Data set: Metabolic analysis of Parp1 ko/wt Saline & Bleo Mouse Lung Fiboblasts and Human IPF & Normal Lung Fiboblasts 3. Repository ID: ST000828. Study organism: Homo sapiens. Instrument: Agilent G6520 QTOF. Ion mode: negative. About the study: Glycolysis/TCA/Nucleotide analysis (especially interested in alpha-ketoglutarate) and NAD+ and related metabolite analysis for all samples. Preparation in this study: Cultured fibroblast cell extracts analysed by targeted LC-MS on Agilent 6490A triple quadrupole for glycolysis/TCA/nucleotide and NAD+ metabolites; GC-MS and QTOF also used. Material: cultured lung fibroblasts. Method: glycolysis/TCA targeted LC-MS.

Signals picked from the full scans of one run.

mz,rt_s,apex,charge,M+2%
336.899,1527,9.4e2,-,-
312.907,1528,1.0e3,-,-
1010.021,1529,8.0e2,-,-
177.040,1530,8.2e2,-,-
306.075,1531,1.1e3,-,-
121.031,1531,9.4e2,-,-
194.904,1532,1.4e3,-,-
325.019,1532,9.0e2,-,-
171.101,1532,7.7e2,-,-
192.959,1532,7.6e2,-,-
246.891,1533,1.2e3,-,-
208.071,1533,9.5e2,-,-
345.084,1533,8.1e2,-,-
284.267,1534,8.6e2,-,-
255.819,1536,1.1e3,-,-
336.894,1536,8.4e2,-,-
258.922,1537,1.3e3,-,-
983.995,1538,1.2e3,-,-
940.003,1538,8.3e2,-,-
186.972,1540,9.7e2,-,-
325.019,1541,9.1e2,-,-
248.972,1542,9.7e2,-,-
288.906,1543,1.5e3,-,-
171.135,1545,8.2e2,-,-
330.910,1547,8.9e2,-,-
255.823,1547,8.2e2,-,-
241.214,1548,8.1e2,-,-
325.016,1550,9.2e2,-,-
248.040,1552,7.7e2,-,-
288.909,1553,1.8e3,-,-
284.266,1554,8.0e2,-,-
234.921,1555,1.5e3,-,-
330.911,1557,1.0e3,-,-
246.889,1557,9.9e2,-,-
755.982,1559,1.2e3,-,-
248.044,1559,9.1e2,-,-
119.135,1560,1.2e3,-,-
274.051,1561,8.7e2,-,-
248.975,1565,1.1e3,-,-
288.908,1566,1.9e3,-,-
121.031,1566,7.9e2,-,-
177.039,1567,8.6e2,-,-
230.915,1567,8.0e2,-,-
192.956,1569,7.7e2,-,-
160.841,1572,8.0e2,-,-
312.904,1573,8.9e2,-,-
233.923,1574,1.5e3,-,-
330.915,1575,1.0e3,-,-
325.018,1575,1.0e3,-,-
364.888,1576,8.2e2,-,-
258.920,1577,1.8e3,-,-
336.896,1577,9.9e2,-,-
241.213,1577,8.5e2,-,-
933.985,1577,8.4e2,-,-
257.817,1577,7.8e2,-,-
263.052,1577,7.6e2,-,-
194.908,1578,1.7e3,-,-
116.969,1578,8.0e2,-,-
233.924,1581,1.4e3,-,-
330.909,1587,8.4e2,-,-
312.904,1587,7.6e2,-,-
209.934,1588,1.1e3,-,-
310.902,1590,1.0e3,-,-
248.042,1595,9.6e2,-,-
896.007,1596,9.6e2,-,-
155.946,1597,2.1e3,-,-
119.135,1597,1.1e3,-,-
263.051,1597,9.2e2,-,-
177.039,1597,7.8e2,-,-
292.890,1600,1.8e3,-,-
310.898,1602,9.5e2,-,-
255.820,1602,9.4e2,-,-
197.807,1604,1.1e3,-,-
257.818,1604,7.6e2,-,-
156.943,1605,1.4e3,-,-
248.970,1605,9.7e2,-,-
234.920,1606,9.0e2,-,-
1198.616,1607,8.0e2,-,-
433.290,1607,7.6e2,-,-
325.019,1608,8.5e2,-,-
285.101,1609,1.5e3,-,-
186.973,1609,9.1e2,-,-
1007.985,1609,9.0e2,-,-
156.945,1610,1.5e3,-,-
195.810,1610,9.5e2,-,-
470.259,1610,9.1e2,-,-
343.071,1611,1.4e3,-,-
194.903,1611,8.6e2,-,-
235.181,1611,7.7e2,-,-
1010.021,1613,1.0e3,-,-
174.058,1613,9.4e2,-,-
1063.018,1613,8.2e2,-,-
209.067,1613,8.1e2,-,-
931.700,1614,2.2e3,-,-
248.042,1614,8.0e2,-,-
882.984,1616,1.1e3,-,-
544.344,1616,9.7e2,-,-
132.936,1616,9.3e2,-,-
234.924,1616,8.4e2,-,-
461.275,1616,7.6e2,-,-
959.981,1617,1.6e3,-,-
1120.246,1618,1.3e3,-,-
525.663,1619,8.1e2,-,-
487.284,1620,1.5e3,-,-
488.278,1620,7.7e2,-,-
1007.987,1621,1.0e3,-,-
1105.674,1621,9.1e2,-,-
171.133,1621,8.5e2,-,-
514.671,1622,1.2e3,2,-
986.957,1622,1.1e3,-,-
263.054,1622,9.1e2,-,-
1069.666,1622,8.7e2,-,-
301.219,1622,7.8e2,-,-
271.225,1623,8.8e2,-,-
1085.271,1624,1.4e3,-,-
964.368,1624,1.3e3,-,-
433.292,1624,1.2e3,-,-
177.040,1624,8.9e2,-,-
209.068,1624,7.9e2,-,-
235.180,1625,2.2e3,-,-
1085.407,1625,1.4e3,-,-
242.219,1625,9.8e2,-,-
253.216,1626,3.0e3,-,-
227.200,1626,2.8e3,-,-
515.678,1626,1.8e3,2,-
297.153,1626,1.3e3,-,-
279.232,1626,7.8e2,-,-
281.249,1627,2.4e3,1,-
1069.392,1627,1.3e3,-,-
489.283,1627,1.1e3,-,-
516.179,1627,1.0e3,-,-
1085.787,1627,9.7e2,-,-
186.972,1627,8.6e2,-,-
281.247,1628,2.0e3,-,-
1085.028,1628,1.3e3,2,-
470.255,1628,9.1e2,-,-
312.169,1628,8.4e2,-,-
351.218,1629,1.4e3,-,-
868.007,1630,8.7e2,-,-
513.297,1630,8.0e2,-,-
269.246,1631,1.0e3,-,-
293.178,1632,1.5e3,-,-
285.046,1632,1.0e3,-,-
419.009,1632,8.3e2,-,-
299.001,1634,8.4e2,-,-
199.169,1634,8.0e2,-,-
964.480,1635,1.2e3,-,-
1069.153,1635,1.2e3,-,-
489.279,1635,8.3e2,-,-
1069.520,1636,1.0e3,-,-
950.351,1636,8.3e2,-,-
463.282,1636,7.6e2,-,-
1085.411,1637,1.4e3,-,-
249.158,1637,8.3e2,-,-
1080.008,1637,7.6e2,-,-
121.031,1638,1.1e3,-,-
867.996,1638,8.6e2,-,-
661.370,1638,7.7e2,-,-
248.043,1639,8.6e2,-,-
325.183,1642,8.6e2,-,-
177.044,1645,7.7e2,-,-
647.462,1646,2.5e3,-,-
810.527,1648,9.0e2,-,-
645.447,1649,2.7e3,1,-
745.501,1649,1.5e3,-,-
674.482,1649,1.5e3,1,-
793.517,1649,1.1e3,-,-
750.529,1650,7.8e2,-,-
885.547,1651,1.6e3,-,-
671.464,1651,1.3e3,-,-
236.175,1651,7.6e2,-,-
261.056,1652,3.1e3,-,-
673.479,1652,3.0e3,-,-
171.136,1652,1.7e3,-,-
746.509,1652,1.5e3,-,-
834.528,1652,1.1e3,1,56
810.520,1652,1.1e3,1,-
648.467,1652,1.0e3,1,-
177.038,1652,9.4e2,-,-
697.476,1652,7.9e2,-,-
255.821,1653,9.4e2,-,-
719.477,1654,1.2e3,1,-
727.532,1654,7.9e2,-,-
723.495,1655,2.4e3,-,-
721.493,1655,1.6e3,-,-
699.492,1655,1.4e3,-,-
768.523,1655,1.3e3,-,-
248.044,1655,1.3e3,-,-
886.552,1655,9.1e2,-,-
423.089,1655,7.9e2,-,-
747.514,1656,2.9e3,-,-
722.506,1656,1.8e3,-,-
701.507,1656,1.3e3,1,-
700.505,1656,7.9e2,-,-
274.053,1657,1.0e3,-,-
156.988,1658,8.6e2,-,-
192.070,1659,8.4e2,-,-
748.519,1660,2.1e3,-,-
788.540,1661,1.5e3,-,-
269.244,1661,9.8e2,-,-
